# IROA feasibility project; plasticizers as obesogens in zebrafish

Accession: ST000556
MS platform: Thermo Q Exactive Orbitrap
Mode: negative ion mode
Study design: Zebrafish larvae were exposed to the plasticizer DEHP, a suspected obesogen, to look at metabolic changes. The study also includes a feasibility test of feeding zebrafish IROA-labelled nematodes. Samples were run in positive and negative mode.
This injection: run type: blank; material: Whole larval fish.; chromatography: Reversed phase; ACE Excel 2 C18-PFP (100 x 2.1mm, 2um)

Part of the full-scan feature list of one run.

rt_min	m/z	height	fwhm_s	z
7.84	203.056	3.2e4	3	-
7.84	143.071	2.7e4	3	-
7.85	304.914	7.3e4	26	-
7.85	203.092	3.5e4	2	-
7.86	181.048	4.9e4	2	-
7.87	146.961	1.6e5	50	-
7.87	170.943	2.5e4	27	-
7.87	227.093	2.2e4	2	-
7.90	170.871	2.3e4	6	-
7.90	180.900	1.9e4	25	-
7.90	440.888	1.7e4	24	-
7.90	169.051	6.0e4	2	-
7.90	125.061	5.6e4	2	-
7.90	160.842	4.3e4	16	-
7.90	162.839	4.0e4	17	-
7.90	230.955	1.8e4	3	-
7.90	242.097	1.7e4	2	-
7.91	112.989	5.7e4	24	-
7.92	92.025	6.3e4	1	-
7.94	137.024	1.0e5	3	-
7.94	188.994	2.6e4	2	-
7.94	252.106	1.6e5	2	1
7.94	328.113	4.0e4	2	-
7.94	320.095	2.0e4	2	1
7.95	259.121	3.4e4	2	-
7.95	214.119	2.8e4	2	-
7.95	290.135	2.2e4	2	-
7.95	127.077	9.3e4	2	1
7.95	171.066	5.9e4	3	1
7.95	239.053	1.9e4	3	-
7.95	378.919	3.5e4	25	-
7.97	92.025	6.3e4	7	-
7.97	446.906	1.7e4	25	-
7.97	136.040	1.9e4	2	-
7.98	102.949	1.7e4	26	-
7.98	97.040	4.2e4	32	-
7.98	258.110	1.8e4	2	-
7.99	359.098	1.7e4	3	-
7.99	215.057	2.4e4	3	-
8.00	213.077	2.1e4	3	-
8.00	179.111	2.0e4	2	-
8.01	185.027	7.5e4	2	1
8.01	242.114	1.7e4	2	-
8.02	254.114	5.8e4	2	-
8.02	232.915	3.2e4	25	-
8.02	246.096	2.8e4	2	1
8.03	215.092	6.2e4	3	-
8.03	185.082	3.8e4	3	-
8.03	289.129	2.5e4	3	-
8.03	226.966	1.7e4	26	-
8.04	233.006	2.7e4	3	-
8.04	227.132	1.7e4	2	-
8.05	316.946	2.9e4	25	-
8.06	92.025	5.9e4	3	-
8.06	168.145	2.1e4	2	-
8.06	139.076	2.2e4	3	-
8.07	317.161	2.0e4	4	-
8.07	310.930	6.7e4	25	-
8.07	372.902	2.2e4	25	-
8.07	238.931	2.1e4	25	-
8.07	183.066	1.7e4	3	-
8.08	91.030	1.8e4	3	-
8.09	90.998	1.9e4	11	-
8.09	248.960	8.6e4	26	-
8.09	164.102	5.7e4	3	-
8.09	331.139	2.7e4	4	1
8.10	280.966	3.5e4	2	-
8.10	129.976	5.0e4	27	-
8.10	348.953	1.9e4	2	-
8.11	154.974	1.8e4	50	-
8.11	402.082	2.4e4	2	-
8.12	127.076	1.3e5	2	1
8.12	171.067	9.6e4	2	1
8.12	287.114	2.5e4	3	-
8.12	319.139	1.9e4	4	-
8.12	303.079	1.9e4	2	-
8.12	322.065	1.7e4	1	-
8.12	340.113	1.8e5	2	-
8.12	271.122	1.8e5	2	-
8.12	348.058	1.1e5	3	1
8.12	332.096	8.6e4	2	1
8.12	308.102	6.4e4	2	-
8.12	203.092	6.4e4	2	-
8.12	354.076	6.1e4	3	-
8.12	239.055	3.9e4	3	-
8.12	483.213	3.7e4	1	1
8.12	459.193	3.3e4	1	-
8.12	172.096	2.8e4	2	-
8.12	300.084	2.8e4	2	1
8.12	416.048	2.6e4	3	-
8.12	310.097	2.5e4	1	-
8.12	346.078	2.3e4	2	-
8.12	318.130	2.2e4	2	-
8.12	218.438	2.2e4	1	-
8.12	269.103	1.8e4	1	-
8.12	346.047	1.8e4	3	-
8.12	437.210	1.8e5	1	1
8.12	254.079	1.8e5	2	-
8.12	499.253	1.6e5	1	-
8.12	491.235	1.5e5	1	1
8.12	467.210	1.4e5	2	1
8.12	276.060	8.7e4	2	1
8.12	444.226	8.6e4	2	-
8.12	256.074	5.3e4	2	-
8.12	254.114	4.2e4	2	-
8.12	535.197	4.1e4	2	-
8.12	116.050	4.0e4	2	-
8.12	521.231	3.6e4	1	-
8.12	498.249	3.5e4	1	-
8.12	330.082	3.4e4	2	-
8.12	513.215	3.3e4	2	-
8.12	187.061	3.2e4	3	-
8.12	261.092	3.0e4	2	-
8.12	157.051	2.6e4	3	-
8.12	216.087	2.5e4	1	-
8.12	324.095	2.3e4	2	-
8.12	716.315	2.3e4	1	-
8.12	246.096	2.2e4	2	-
8.12	451.239	2.0e4	1	-
8.12	152.100	2.0e4	2	-
8.12	133.014	1.8e4	2	-
8.12	132.995	1.8e4	1	-
8.12	466.206	1.7e4	1	-
8.13	121.030	1.9e5	2	-
8.13	452.243	1.6e5	1	-
8.13	475.229	1.5e5	2	-
8.13	293.103	1.5e5	2	-
8.13	181.126	1.2e5	2	-
8.13	124.077	7.4e4	2	-
8.13	529.181	6.6e4	2	1
8.13	224.112	6.4e4	2	-
8.13	179.111	6.3e4	2	-
8.13	424.066	5.5e4	3	-
8.13	543.216	4.6e4	2	-
8.13	174.112	3.8e4	2	-
8.13	227.114	3.4e4	2	-
8.13	338.097	2.9e4	2	-
8.13	474.224	2.5e4	1	-
8.13	536.197	2.3e4	2	-
8.13	227.092	2.3e4	3	-
8.13	710.297	1.9e4	2	-
8.13	284.079	1.9e5	2	1
8.13	72.992	6.7e4	9	-
8.13	537.198	5.9e4	2	-
8.13	257.103	3.2e4	3	-
8.13	355.075	3.0e4	2	-
8.13	322.107	2.7e4	2	-
8.13	305.161	2.0e4	3	-
8.13	724.336	2.0e4	1	-
8.13	364.031	1.9e4	2	-
8.13	718.318	1.7e4	1	-
8.14	362.095	1.6e5	3	-
8.14	311.097	4.7e4	2	-
8.14	372.051	3.1e4	2	-
8.14	97.004	2.8e4	3	-
8.14	255.087	1.0e5	2	1
8.14	169.051	3.2e4	2	-
8.14	352.066	3.1e4	3	-
8.14	185.027	2.2e4	3	-
8.14	430.082	1.9e4	2	-
8.14	605.185	1.9e4	2	-
8.14	229.071	1.6e4	6	-
8.14	119.947	4.1e4	6	-
8.15	177.094	2.6e4	2	-
8.15	129.976	6.0e4	21	-
8.15	91.030	1.7e4	5	-
8.16	213.963	8.0e4	3	-
8.16	197.963	2.9e4	21	-
8.16	123.902	2.3e4	17	-
8.16	112.979	1.7e4	6	-
8.18	92.025	5.1e4	3	-
8.18	226.928	2.2e4	22	-
8.18	213.077	1.7e4	10	-
8.19	112.989	6.0e4	20	-
8.19	233.006	4.2e4	2	-
8.19	98.024	4.2e4	19	-
8.19	331.139	2.5e4	3	-
8.19	180.900	1.9e4	21	-
8.20	170.944	2.6e4	22	-
8.20	185.082	4.3e4	2	-
8.20	279.100	1.9e4	2	-
8.21	264.107	1.5e5	2	1
8.21	294.118	7.2e4	2	1
8.21	289.129	5.3e4	2	-
8.21	340.113	3.6e4	2	-
8.21	332.094	2.1e4	2	-
8.21	302.135	1.7e5	2	1
8.21	215.092	1.1e5	3	1
8.21	271.120	3.4e4	3	-
8.21	370.124	2.9e4	2	-
8.21	191.989	2.3e4	3	-
8.21	301.131	1.8e4	2	-
8.22	273.098	3.4e4	3	-
8.22	176.960	3.9e4	50	-
8.22	231.932	2.0e4	22	-
8.24	168.145	4.9e4	2	-
8.24	240.928	2.7e4	21	-
8.24	92.025	5.1e4	2	-
8.25	145.087	5.5e4	2	1
8.25	254.101	1.7e4	2	-
